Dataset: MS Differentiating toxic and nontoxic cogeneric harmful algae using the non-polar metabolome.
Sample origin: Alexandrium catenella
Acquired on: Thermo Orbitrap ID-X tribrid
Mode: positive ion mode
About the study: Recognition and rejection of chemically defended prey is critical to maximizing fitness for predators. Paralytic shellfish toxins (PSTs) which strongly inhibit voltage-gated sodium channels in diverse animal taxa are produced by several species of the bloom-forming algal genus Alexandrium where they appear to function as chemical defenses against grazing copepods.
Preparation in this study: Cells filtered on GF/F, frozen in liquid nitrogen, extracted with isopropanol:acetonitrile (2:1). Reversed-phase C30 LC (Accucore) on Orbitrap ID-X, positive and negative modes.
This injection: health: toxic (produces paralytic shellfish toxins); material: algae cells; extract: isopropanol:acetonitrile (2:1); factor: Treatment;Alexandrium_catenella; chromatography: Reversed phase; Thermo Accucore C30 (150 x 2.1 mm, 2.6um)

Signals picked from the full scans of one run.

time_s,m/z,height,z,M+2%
371,852.614,7.0e5,1,23
371,1268.949,5.6e5,1,37
371,988.760,5.1e5,1,-
371,565.567,4.1e6,1,8
371,1404.913,3.5e6,1,42
371,666.687,2.7e6,1,9
371,652.672,2.4e6,1,10
371,946.713,2.1e6,-,-
371,907.522,1.6e6,1,19
371,1934.151,9.4e5,1,-
371,610.625,9.4e5,1,-
371,891.527,6.5e5,1,23
372,989.561,2.0e6,1,23
372,876.671,8.1e5,-,-
372,636.556,7.9e5,1,-
372,1432.832,6.2e5,1,37
372,1046.744,7.2e5,-,-
372,894.682,4.9e5,1,-
372,1415.806,4.9e5,1,52
373,952.724,9.7e5,1,16
373,930.718,8.6e5,1,21
373,980.755,7.5e5,1,25
373,1891.301,5.1e5,1,-
373,882.551,4.2e5,1,15
374,1047.748,6.0e5,1,-
374,957.679,5.2e5,1,20
374,926.656,4.2e5,-,-
374,948.728,5.0e5,-,-
375,978.739,6.5e5,1,-
375,1006.771,5.7e5,1,-
375,983.694,5.4e5,1,-
376,1066.722,3.0e6,1,24
376,837.517,7.9e5,1,17
377,554.551,7.1e5,1,-
377,906.680,4.3e5,1,-
378,907.643,6.2e5,-,-
378,1030.603,4.3e5,1,42
379,959.493,1.6e6,1,43
379,925.488,1.1e6,1,39
379,874.656,5.0e5,1,-
